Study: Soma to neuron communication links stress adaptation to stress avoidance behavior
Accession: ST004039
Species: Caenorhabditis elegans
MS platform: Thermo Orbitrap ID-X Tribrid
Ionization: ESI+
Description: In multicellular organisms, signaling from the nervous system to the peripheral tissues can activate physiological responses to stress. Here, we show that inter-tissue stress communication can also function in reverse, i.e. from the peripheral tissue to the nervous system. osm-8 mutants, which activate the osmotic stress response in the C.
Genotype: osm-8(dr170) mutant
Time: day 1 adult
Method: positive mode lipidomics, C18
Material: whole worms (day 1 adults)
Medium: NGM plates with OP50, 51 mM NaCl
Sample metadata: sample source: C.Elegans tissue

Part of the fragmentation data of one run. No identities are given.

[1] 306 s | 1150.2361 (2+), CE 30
Ion m/z	Height
166.1595	17
202.1072	16
216.1227	20
284.1845	5
285.1806	12
298.2026	9
367.2549	6
385.2694	9
467.3455	8
485.2881	8
499.3007	8
581.3761	6
999.6464	6
1150.2371	100

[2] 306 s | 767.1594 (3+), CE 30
Ion m/z	Height
184.0730	58
202.1069	28
216.1239	31
284.1873	13
285.1815	8
325.7215	13
476.3169	11
485.2846	12
617.9008	9
695.4518	18
695.7822	9
767.1607	100
1058.6536	10
1059.1667	9

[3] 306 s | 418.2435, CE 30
Ion m/z	Height
53.9579	37
60.9235	39
74.0965	67
88.1120	100
120.0809	43
180.1031	73

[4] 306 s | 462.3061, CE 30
Ion m/z	Height
88.1121	100
93.8597	31
102.1278	57
108.9286	27
128.1167	29
216.1722	26
350.8917	28

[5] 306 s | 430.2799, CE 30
Ion m/z	Height
88.1119	100
102.1283	35
210.9756	33
237.9126	39

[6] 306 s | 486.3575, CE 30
Ion m/z	Height
88.1118	100
89.6347	36
130.8005	35

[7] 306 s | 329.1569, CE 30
Ion m/z	Height
62.4097	100
75.9856	98
96.8180	83
98.2869	80

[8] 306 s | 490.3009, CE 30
Ion m/z	Height
74.1740	33
84.2680	37
88.1119	100
302.6812	34
430.1521	31

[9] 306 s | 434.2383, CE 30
Ion m/z	Height
74.0961	38
77.9410	35
88.1119	100
197.0077	31

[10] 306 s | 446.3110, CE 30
Ion m/z	Height
58.1391	22
59.0605	30
88.1121	100
102.1281	36

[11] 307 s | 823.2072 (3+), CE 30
Ion m/z	Height
184.0731	100
184.1692	22
202.1071	25
285.1810	15
476.3181	18
485.2872	11
517.3566	16
617.9055	19
618.4056	15
723.1482	14
823.2160	94
1142.7280	12
1143.2289	20
1151.7273	13

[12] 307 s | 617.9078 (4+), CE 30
Ion m/z	Height
184.0732	11
202.1081	19
284.1860	13
334.7282	29
335.2305	10
476.3179	21
506.6669	15
585.3711	13
601.0625	10
617.9091	100
717.9649	12
762.4858	11
860.5511	12
868.5585	10

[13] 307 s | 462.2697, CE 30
Ion m/z	Height
60.0311	25
88.1120	100
102.1274	46
123.0798	31
157.0846	34

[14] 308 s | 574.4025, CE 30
Ion m/z	Height
71.9501	59
81.8466	72
224.7200	68
473.2823	100

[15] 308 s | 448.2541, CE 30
Ion m/z	Height
87.3496	20
88.1119	100
97.0650	28
115.7870	21
179.2730	22
380.4969	24

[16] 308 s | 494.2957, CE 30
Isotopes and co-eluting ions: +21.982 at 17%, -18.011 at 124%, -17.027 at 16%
Ion m/z	Height
64.8867	46
88.1120	57
102.1274	100
167.0062	63
169.8680	49
202.1082	64
409.0970	50
450.1896	50

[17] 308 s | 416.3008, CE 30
Ion m/z	Height
50.0272	29
59.0602	39
88.1120	100
119.0852	62

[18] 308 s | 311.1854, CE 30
Ion m/z	Height
114.1375	95
188.9325	100

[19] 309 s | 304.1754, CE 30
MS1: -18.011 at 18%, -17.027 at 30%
Ion m/z	Height
79.9536	82
95.3776	81
99.0437	88
139.0194	100

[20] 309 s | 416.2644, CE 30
Ion m/z	Height
88.1119	100
102.1277	49
204.0104	40
332.9660	41

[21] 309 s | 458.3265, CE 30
Ion m/z	Height
50.9706	30
53.9535	32
83.8948	34
88.1120	100
191.1013	32
293.3147	27
332.0725	31
341.7512	32

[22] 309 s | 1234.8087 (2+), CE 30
Ion m/z	Height
184.1697	22
202.1076	8
285.1825	7
385.2691	19
901.5895	7
942.6307	6
1083.7162	6
1084.2153	10
1084.7268	7
1234.8130	100
2001.2928	7
2002.2798	6
2284.4255	6
2285.4241	7

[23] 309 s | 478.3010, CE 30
Ion m/z	Height
88.1119	100

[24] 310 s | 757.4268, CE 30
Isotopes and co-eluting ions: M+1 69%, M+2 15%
Ion m/z	Height
119.0856	16
184.0733	100
185.0766	10
341.3435	7
556.3366	10

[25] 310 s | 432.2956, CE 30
Ion m/z	Height
88.1119	92
159.0652	100
280.8171	15
355.2840	51

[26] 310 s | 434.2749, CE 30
Ion m/z	Height
69.2221	31
74.0964	74
88.1121	100
94.6084	35
149.0238	42
242.3187	37

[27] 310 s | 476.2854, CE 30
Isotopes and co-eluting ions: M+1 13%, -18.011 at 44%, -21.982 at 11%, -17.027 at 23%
Ion m/z	Height
53.1511	36
59.0605	40
66.7669	35
74.0961	42
88.1119	100
115.6867	36

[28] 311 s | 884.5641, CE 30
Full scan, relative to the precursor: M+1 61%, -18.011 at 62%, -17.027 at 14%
Ion m/z	Height
184.0522	3
184.0732	100
884.5740	3

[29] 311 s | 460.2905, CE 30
Ion m/z	Height
59.0605	39
88.1119	98
102.0914	58
119.0855	100
123.1166	55
202.1081	56
235.7416	29
313.7689	35
333.9445	38

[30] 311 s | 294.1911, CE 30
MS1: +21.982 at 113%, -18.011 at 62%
Ion m/z	Height
55.7956	89
58.9139	100
61.5853	82
62.8225	91
116.7278	80

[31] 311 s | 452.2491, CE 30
Ion m/z	Height
65.0022	78
71.9451	81
76.9610	87
90.8931	84
130.8438	96
133.0856	100
195.9397	79
207.1445	84
239.1485	83
447.9490	77

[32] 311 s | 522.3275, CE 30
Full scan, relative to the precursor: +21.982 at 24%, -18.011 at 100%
Ion m/z	Height
82.1151	93
88.1122	100
95.0850	77
109.8600	72

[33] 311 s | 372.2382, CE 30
Ion m/z	Height
70.0530	27
81.7379	30
87.6708	29
88.1120	100
129.0542	64
146.4860	36

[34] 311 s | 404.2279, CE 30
Ion m/z	Height
51.2585	27
61.2671	25
82.9832	25
88.1120	100
207.7220	25
323.5766	27
325.9914	31
387.6443	26

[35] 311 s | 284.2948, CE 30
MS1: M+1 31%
Ion m/z	Height
56.7978	13
284.2938	100

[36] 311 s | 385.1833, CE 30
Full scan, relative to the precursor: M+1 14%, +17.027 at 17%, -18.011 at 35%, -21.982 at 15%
Ion m/z	Height
53.1389	42
88.5714	46
92.0534	43
97.0647	100
132.5864	43
164.5620	54

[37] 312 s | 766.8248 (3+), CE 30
Ion m/z	Height
166.1585	13
184.0732	20
202.1075	30
216.1228	64
284.1852	15
285.1809	12
476.3164	16
485.2838	17
533.3343	16
695.7840	12
766.8258	100
768.4587	13
1058.1609	13
1058.6497	13

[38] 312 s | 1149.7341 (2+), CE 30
Ion m/z	Height
166.1589	22
184.1701	9
202.1073	24
216.1228	62
284.1858	12
285.1814	19
298.2004	14
385.2702	20
485.2806	15
499.3010	15
1043.1748	9
1149.7363	100
2002.2612	11
2116.3110	10

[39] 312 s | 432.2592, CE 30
Ion m/z	Height
88.1120	70
100.8052	14
144.2615	14
159.0652	100
232.6695	13
355.2834	73

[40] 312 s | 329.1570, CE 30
Ion m/z	Height
71.8808	69
183.0622	89
255.1201	100
261.8767	73

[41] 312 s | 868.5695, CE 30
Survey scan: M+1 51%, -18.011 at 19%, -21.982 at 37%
Ion m/z	Height
184.0732	100
868.5616	5

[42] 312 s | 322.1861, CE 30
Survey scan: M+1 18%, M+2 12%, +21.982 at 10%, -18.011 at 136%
Ion m/z	Height
69.9739	91
71.8980	84
111.0805	100
158.9616	90
216.2033	79

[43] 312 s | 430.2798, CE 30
Ion m/z	Height
54.1427	31
76.3053	32
85.6571	26
88.1121	100
185.2528	26
376.2817	24

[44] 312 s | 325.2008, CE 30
Ion m/z	Height
87.1014	91
169.0865	100
254.1850	100

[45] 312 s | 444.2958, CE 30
Ion m/z	Height
88.1119	100
123.1158	43
173.0752	45
177.8336	52

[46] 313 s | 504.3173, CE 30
Ion m/z	Height
75.0980	26
88.1120	100
123.0809	24
325.1354	25

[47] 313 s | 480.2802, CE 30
Ion m/z	Height
88.1118	100
133.1170	21
271.3382	19
322.0090	21
331.6587	19

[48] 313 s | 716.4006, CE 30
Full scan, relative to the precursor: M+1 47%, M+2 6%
Ion m/z	Height
111.0441	5
119.0853	100
133.0647	8
184.0739	6
303.1818	5

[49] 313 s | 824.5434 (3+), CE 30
Ion m/z	Height
184.0732	100
184.1688	11
202.1074	12
285.1821	7
376.2693	6
385.2704	6
476.8205	6
485.2845	6
618.4064	8
618.9109	7
759.9960	6
824.5361	36
1143.7303	13
1152.7266	7

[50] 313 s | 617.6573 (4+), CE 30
Ion m/z	Height
202.1074	24
325.7230	15
334.7267	24
335.2305	19
375.7680	17
476.3162	25
485.2878	17
506.6668	13
585.3763	14
617.6558	100
717.9609	17
718.4531	13
762.4985	12
868.5552	15

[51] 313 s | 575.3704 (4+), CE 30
Ion m/z	Height
202.1074	61
216.1225	48
284.1852	27
284.6844	42
325.7221	29
334.7275	56
391.7424	41
426.2753	26
485.2860	37
521.8421	32
522.0934	23
575.3725	100
585.3768	31
717.9542	23

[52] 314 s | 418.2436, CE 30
Ion m/z	Height
74.0962	69
88.1123	100
102.1273	65
175.5063	60
176.7660	58
352.4759	67

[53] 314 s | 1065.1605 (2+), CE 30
Ion m/z	Height
166.1585	28
202.1076	24
216.1231	100
284.1861	16
285.1810	27
298.2006	42
499.3012	32
533.3337	20
581.3819	22
674.9220	18
858.0482	16
1549.9609	15
1832.1180	15
1833.1265	20

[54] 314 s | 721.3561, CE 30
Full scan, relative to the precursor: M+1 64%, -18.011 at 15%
Ion m/z	Height
80.1509	5
80.5803	3
87.6223	3
93.2806	3
152.5100	3
202.1089	3
308.7193	3
721.3550	100

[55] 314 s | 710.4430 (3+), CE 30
Ion m/z	Height
184.0738	43
202.1064	48
216.1232	100
284.1873	18
285.1823	26
325.7221	18
485.2885	20
533.3348	40
545.0057	18
639.0685	23
639.4085	29
710.4461	96
916.5696	32
982.5793	29

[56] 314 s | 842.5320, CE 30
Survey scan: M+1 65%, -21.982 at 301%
Ion m/z	Height
184.0732	100
185.0756	3
659.4583	11
842.5306	4

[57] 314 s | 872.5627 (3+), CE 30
Ion m/z	Height
184.0733	100
185.5042	4
285.7623	4
486.4292	4

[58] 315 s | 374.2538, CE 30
Ion m/z	Height
63.9378	8
88.1120	25
128.9534	9
374.2486	100

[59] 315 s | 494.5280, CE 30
Ion m/z	Height
52.9120	58
59.0602	86
73.9353	65
121.1022	53
123.0796	51
123.1168	100
201.9856	55
229.2653	59
239.0028	57
313.8542	55
402.3627	63

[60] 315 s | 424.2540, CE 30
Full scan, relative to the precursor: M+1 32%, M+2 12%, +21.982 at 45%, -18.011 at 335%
Ion m/z	Height
86.0724	85
89.0588	100
179.8036	92
218.7934	96
239.1494	94
370.3847	83

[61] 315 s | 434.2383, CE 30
Ion m/z	Height
68.9456	55
88.1118	100
138.8373	48
149.0244	62
318.8568	67

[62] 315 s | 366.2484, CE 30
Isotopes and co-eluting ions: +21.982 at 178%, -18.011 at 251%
Ion m/z	Height
52.2010	92
55.8840	100
65.8720	69
91.0324	72
108.6793	85
118.1038	68
132.4239	83
301.3325	81
352.5000	76

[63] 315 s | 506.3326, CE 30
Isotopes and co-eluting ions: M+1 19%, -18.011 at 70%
Ion m/z	Height
61.9735	25
67.0735	23
88.1119	100
88.8930	25

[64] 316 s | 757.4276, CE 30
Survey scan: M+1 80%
Ion m/z	Height
184.0734	100
232.7408	7
254.8662	8
268.7440	8
428.4576	8
493.8199	8
573.0135	8

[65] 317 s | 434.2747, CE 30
Ion m/z	Height
81.9303	45
88.1118	100
125.0589	44
149.0247	39
251.0395	41
380.1269	40

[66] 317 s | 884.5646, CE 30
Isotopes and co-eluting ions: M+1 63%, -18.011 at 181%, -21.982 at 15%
Ion m/z	Height
184.0731	100

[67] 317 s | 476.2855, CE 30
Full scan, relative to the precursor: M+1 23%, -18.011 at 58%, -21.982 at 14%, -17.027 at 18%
Ion m/z	Height
59.0603	63
71.9254	42
88.1120	100
102.1275	55
158.1129	46
169.1957	46
361.3201	46

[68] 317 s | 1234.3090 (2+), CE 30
Ion m/z	Height
184.1693	77
202.1076	22
285.1820	25
302.1951	18
367.2591	16
385.2686	38
901.5811	15
1083.7228	21
1084.2211	32
1134.7288	15
1234.3124	100
1434.8961	16
2001.2916	16
2285.4377	15

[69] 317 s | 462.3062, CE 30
Ion m/z	Height
88.1120	100
102.1278	53
169.0863	30
383.0419	31

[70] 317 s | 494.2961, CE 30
Ion m/z	Height
99.0438	100
102.0918	91
189.7895	77
194.7827	76
215.1741	74
355.1950	84
400.1941	81
443.8010	75

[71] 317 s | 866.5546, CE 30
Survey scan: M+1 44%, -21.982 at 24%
Ion m/z	Height
184.0517	3
184.0731	100
683.4724	3
866.5457	7

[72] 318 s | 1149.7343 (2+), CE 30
Ion m/z	Height
166.1592	24
184.1696	46
202.1073	23
216.1228	39
285.1822	23
298.2007	20
367.2585	12
385.2697	21
499.3018	14
999.6490	14
1149.7407	100
1151.2437	17
1718.1112	9
2116.3171	12

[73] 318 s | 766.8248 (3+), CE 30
Ion m/z	Height
184.0734	65
184.1701	20
202.1080	30
216.1234	43
284.1858	20
285.1833	23
325.7223	16
476.3183	17
476.8193	16
485.2873	20
533.3340	15
628.7556	15
766.8268	100
768.4647	15

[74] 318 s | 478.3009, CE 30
Ion m/z	Height
59.0603	3
88.1119	100
99.0436	4
258.9696	4

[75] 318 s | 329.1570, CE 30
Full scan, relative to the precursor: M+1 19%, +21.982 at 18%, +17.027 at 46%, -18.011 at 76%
Ion m/z	Height
56.4907	80
68.2854	87
71.9287	100
166.2859	91
189.8561	77
329.1556	96

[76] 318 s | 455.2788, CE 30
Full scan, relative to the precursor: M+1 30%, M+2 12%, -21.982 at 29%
Ion m/z	Height
59.0604	100
69.5555	93

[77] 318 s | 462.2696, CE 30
Ion m/z	Height
59.0604	48
88.1120	92
102.1274	100
123.0806	65
129.9795	55
155.8873	58
239.2010	45

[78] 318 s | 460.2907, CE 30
Ion m/z	Height
88.1118	100
101.1118	43
119.0855	94
123.0809	44
202.1088	50
286.8061	48
333.6835	43
378.8965	41

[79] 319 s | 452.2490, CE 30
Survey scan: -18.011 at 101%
Ion m/z	Height
59.0604	89
133.0867	100
184.1016	79
215.7614	76
266.7748	83
296.0240	99

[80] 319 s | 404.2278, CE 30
Ion m/z	Height
88.1119	100
99.0443	38
102.1275	39
216.8042	35
232.1707	31

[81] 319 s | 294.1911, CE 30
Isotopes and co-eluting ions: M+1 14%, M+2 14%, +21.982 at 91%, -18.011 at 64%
Ion m/z	Height
67.1341	91
89.1267	84
89.3434	85
96.4577	97
219.2104	88
278.1083	100

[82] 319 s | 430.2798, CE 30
Ion m/z	Height
88.1120	100
94.0220	30
203.1549	26
217.2647	25
260.1658	26
261.9350	27

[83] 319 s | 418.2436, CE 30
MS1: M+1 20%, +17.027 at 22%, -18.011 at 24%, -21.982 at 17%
Ion m/z	Height
53.9360	39
58.9868	43
88.1124	100
119.1023	36

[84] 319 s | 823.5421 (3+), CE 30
Ion m/z	Height
184.0732	90
184.1698	24
202.1079	15
375.7674	9
476.3185	13
517.3557	13
617.9102	12
618.4074	10
723.1519	9
723.4764	8
723.8177	8
823.5443	100
1143.2231	10
1151.7338	8

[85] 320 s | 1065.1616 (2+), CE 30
Ion m/z	Height
166.1585	22
202.1075	29
216.1230	100
284.1874	12
285.1819	20
298.2014	35
391.7435	16
485.2855	14
499.3003	15
533.3339	14
581.3819	15
782.4825	14
1065.1693	48
1066.6654	15

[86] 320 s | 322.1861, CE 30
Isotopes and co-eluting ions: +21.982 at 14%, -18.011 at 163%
Ion m/z	Height
65.1346	100
67.3925	70
78.9026	78
86.9710	81
116.2729	76
297.5692	78

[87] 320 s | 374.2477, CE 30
Ion m/z	Height
59.0602	16
74.0961	14
88.1122	41
99.0434	13
169.0853	16
287.3472	16
374.2494	100

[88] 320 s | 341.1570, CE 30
Ion m/z	Height
96.0729	45
209.0788	100
341.1564	86

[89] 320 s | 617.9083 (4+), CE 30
Ion m/z	Height
227.3764	16
331.6855	17
334.7285	30
367.1121	16
426.7808	21
476.3201	39
506.6664	30
585.3801	22
601.0646	28
617.9119	100
868.5538	31
1545.4639	18

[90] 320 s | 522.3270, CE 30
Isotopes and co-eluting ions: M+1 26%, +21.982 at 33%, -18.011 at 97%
Ion m/z	Height
80.5145	83
94.6191	100
113.0609	94

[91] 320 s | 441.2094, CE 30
Ion m/z	Height
59.0606	100
64.6395	78
141.5464	82
156.8565	87
373.8123	79
